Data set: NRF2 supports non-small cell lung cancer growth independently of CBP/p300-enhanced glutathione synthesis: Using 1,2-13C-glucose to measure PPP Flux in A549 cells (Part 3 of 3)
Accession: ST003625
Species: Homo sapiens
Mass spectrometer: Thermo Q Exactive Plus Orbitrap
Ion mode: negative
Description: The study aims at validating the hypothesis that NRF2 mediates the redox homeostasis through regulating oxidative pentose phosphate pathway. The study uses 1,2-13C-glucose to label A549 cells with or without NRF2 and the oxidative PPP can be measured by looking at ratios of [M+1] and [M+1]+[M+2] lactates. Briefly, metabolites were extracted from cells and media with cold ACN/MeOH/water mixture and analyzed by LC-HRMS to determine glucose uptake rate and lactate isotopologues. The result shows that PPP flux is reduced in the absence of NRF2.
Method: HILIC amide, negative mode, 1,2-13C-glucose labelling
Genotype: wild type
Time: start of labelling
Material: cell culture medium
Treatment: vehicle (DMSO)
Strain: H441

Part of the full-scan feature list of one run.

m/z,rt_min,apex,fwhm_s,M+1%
61.017,0.68,4.6e6,2,-
60.016,0.70,1.2e7,1,-
61.987,0.70,1.0e7,2,-
141.016,0.70,5.3e6,4,-
119.034,0.70,1.6e6,3,-
65.013,0.71,4.5e6,3,-
61.987,0.72,1.0e7,4,-
146.965,0.72,3.3e6,10,-
119.034,0.72,1.6e6,2,-
60.016,0.74,1.2e7,3,-
141.016,0.75,5.3e6,3,-
60.016,0.77,1.1e7,1,-
60.016,0.78,1.0e7,1,-
61.017,0.78,4.8e6,2,-
61.987,0.79,9.2e6,1,-
65.013,0.79,3.7e6,2,-
141.016,0.80,5.5e6,2,-
60.016,0.82,1.2e7,1,-
61.987,0.82,8.9e6,4,-
141.016,0.82,5.2e6,3,-
158.938,0.82,1.9e6,18,-
65.013,0.83,3.8e6,2,-
485.283,0.83,2.1e6,3,32
293.179,0.84,2.0e6,3,13
265.148,0.84,8.6e6,3,12
325.184,0.85,2.9e6,4,21
65.013,0.85,3.7e6,2,-
60.016,0.85,1.0e7,2,-
419.067,0.87,1.5e7,3,18
141.016,0.87,4.8e6,1,-
311.169,0.87,4.0e6,4,20
61.987,0.87,5.5e6,1,-
134.894,0.87,5.5e6,10,-
65.013,0.87,3.3e6,3,-
297.153,0.87,2.3e6,3,16
136.891,0.87,1.8e6,8,-
168.989,0.88,6.4e6,111,4
209.085,0.88,4.2e6,3,10
117.928,0.88,2.8e6,33,8
212.979,0.88,3.1e6,117,-
60.016,0.89,1.2e7,3,-
61.987,0.89,6.3e6,3,-
61.017,0.89,4.8e6,6,-
135.970,0.89,2.9e6,4,3
251.096,0.90,2.9e6,3,10
473.400,0.91,4.5e6,3,30
65.013,0.92,3.1e6,2,-
695.313,0.92,2.4e6,3,-
407.248,0.93,3.3e6,3,27
91.021,0.94,4.5e6,2,4
106.040,0.94,1.9e6,1,-
313.079,0.94,1.7e7,3,-
60.016,0.94,1.2e7,3,-
165.040,0.94,9.5e6,3,4
65.013,0.94,3.0e6,2,-
315.075,0.94,2.2e6,3,14
112.984,0.95,1.4e7,2,2
61.987,0.95,5.7e6,1,-
314.078,0.95,3.0e6,3,-
60.016,0.96,1.3e7,2,-
91.021,0.96,5.0e6,2,-
447.064,0.96,1.8e6,4,-
283.264,0.97,9.4e7,3,20
374.245,0.97,6.0e6,3,20
434.266,0.97,5.5e6,3,23
269.249,0.97,5.3e6,3,20
420.251,0.97,2.6e6,3,22
281.249,0.97,2.6e6,3,21
379.252,0.97,2.2e6,3,20
437.241,0.97,2.2e6,3,22
371.066,0.97,2.1e6,3,28
299.026,0.97,2.0e6,4,-
255.233,0.97,1.1e8,3,18
239.059,0.97,3.7e7,2,-
223.028,0.97,1.2e7,2,4
240.058,0.97,4.4e6,2,11
241.056,0.97,3.7e6,2,-
373.045,0.97,3.4e6,4,29
351.221,0.97,2.2e6,3,18
297.047,0.97,7.1e6,2,-
60.016,0.98,1.3e7,2,-
61.987,0.98,6.9e6,2,-
241.217,0.98,2.6e6,3,18
227.201,1.00,9.4e6,3,15
61.987,1.01,9.2e6,1,-
60.016,1.02,9.2e6,1,-
165.040,1.03,1.3e7,3,4
299.259,1.03,1.6e6,3,19
60.016,1.03,1.1e7,1,-
225.062,1.03,6.0e6,3,5
124.990,1.06,9.4e6,3,2
65.013,1.06,3.5e6,3,-
194.905,1.06,4.8e6,9,-
60.016,1.07,1.1e7,2,1
61.987,1.09,9.4e6,5,-
141.016,1.09,5.6e6,7,-
65.013,1.09,3.3e6,1,-
117.928,1.09,2.5e6,1,-
61.987,1.10,1.3e7,1,-
60.016,1.10,1.3e7,1,-
157.122,1.10,2.5e6,3,10
61.987,1.11,1.2e7,1,-
60.016,1.11,1.2e7,2,-
61.987,1.12,1.8e7,1,-
248.973,1.12,1.0e8,147,-
146.965,1.12,7.0e6,6,-
130.991,1.12,3.4e6,4,-
158.911,1.12,3.0e6,118,-
160.911,1.12,2.9e6,117,-
61.987,1.13,2.0e7,1,-
161.913,1.13,6.0e6,3,-
209.949,1.13,4.9e6,2,14
65.013,1.13,4.7e6,2,-
225.926,1.13,2.4e6,3,-
61.987,1.15,2.1e7,2,-
60.016,1.15,1.2e7,2,-
225.007,1.15,1.6e6,3,-
61.987,1.16,1.6e7,3,-
65.013,1.16,3.4e6,1,-
60.016,1.17,1.2e7,1,1
61.017,1.17,4.6e6,2,-
60.016,1.19,1.2e7,4,-
141.016,1.19,5.8e6,8,-
65.013,1.19,4.3e6,3,4
119.034,1.20,1.6e6,2,-
116.927,1.22,2.4e7,25,-
117.928,1.22,2.7e6,12,-
349.251,1.23,4.1e6,2,20
61.017,1.24,3.8e6,1,-
106.040,1.24,1.6e6,5,-
60.016,1.25,1.2e7,2,-
173.118,1.25,1.1e7,1,9
192.048,1.25,5.5e6,1,11
433.017,1.25,1.6e6,1,24
333.092,1.25,8.0e6,2,18
65.013,1.26,4.4e6,2,-
171.102,1.26,1.7e6,2,10
242.176,1.27,2.5e6,3,14
141.016,1.28,5.4e6,3,-
217.003,1.28,3.0e6,51,8
158.938,1.28,2.0e6,14,-
65.013,1.29,3.8e6,2,-
61.017,1.30,5.4e6,5,-
61.987,1.30,1.2e7,2,-
119.034,1.30,1.8e6,9,-
61.017,1.30,5.3e6,1,-
141.016,1.30,5.2e6,2,-
60.016,1.31,1.3e7,6,-
61.987,1.31,1.1e7,4,-
65.013,1.31,3.3e6,2,-
141.016,1.34,5.7e6,2,-
65.013,1.35,2.7e6,1,-
141.016,1.36,5.6e6,2,-
65.013,1.36,3.1e6,2,-
60.016,1.37,1.2e7,1,-
80.916,1.38,2.0e6,2,-
60.016,1.38,1.3e7,1,-
60.016,1.39,1.2e7,2,-
61.017,1.40,3.2e6,1,-
60.016,1.43,1.2e7,1,-
65.013,1.43,3.6e6,3,-
119.034,1.43,1.6e6,2,-
61.987,1.43,9.2e6,5,-
141.016,1.43,6.1e6,4,-
60.016,1.45,1.2e7,2,1
65.013,1.45,3.1e6,3,-
60.016,1.50,1.2e7,2,-
60.016,1.52,1.1e7,1,-
60.016,1.53,1.1e7,2,-
141.016,1.53,6.3e6,11,-
117.928,1.53,2.5e6,14,-
65.013,1.54,3.6e6,2,-
60.016,1.55,1.2e7,2,-
119.034,1.55,1.7e6,9,-
65.013,1.57,4.0e6,1,-
60.016,1.58,1.3e7,3,-
61.987,1.59,7.3e6,1,-
61.017,1.60,4.1e6,1,-
116.927,1.62,2.0e7,4,-
60.016,1.62,1.3e7,6,-
61.987,1.62,1.0e7,2,-
146.965,1.62,3.7e6,22,-
65.013,1.63,3.6e6,3,-
61.017,1.64,5.4e6,5,-
61.987,1.64,1.1e7,3,-
155.001,1.64,6.1e6,118,-
141.016,1.64,6.0e6,5,-
249.977,1.64,2.3e6,147,-
119.034,1.64,1.6e6,4,6
90.018,1.66,4.9e6,2,-
106.040,1.66,3.2e6,1,-
61.017,1.68,4.2e6,3,-
61.987,1.69,1.1e7,1,-
65.013,1.69,3.8e6,4,-
60.016,1.70,1.1e7,1,-
116.927,1.71,2.2e7,26,-
141.016,1.71,6.2e6,4,-
146.965,1.71,4.0e6,7,-
117.928,1.71,2.4e6,16,-
119.034,1.71,1.6e6,6,-
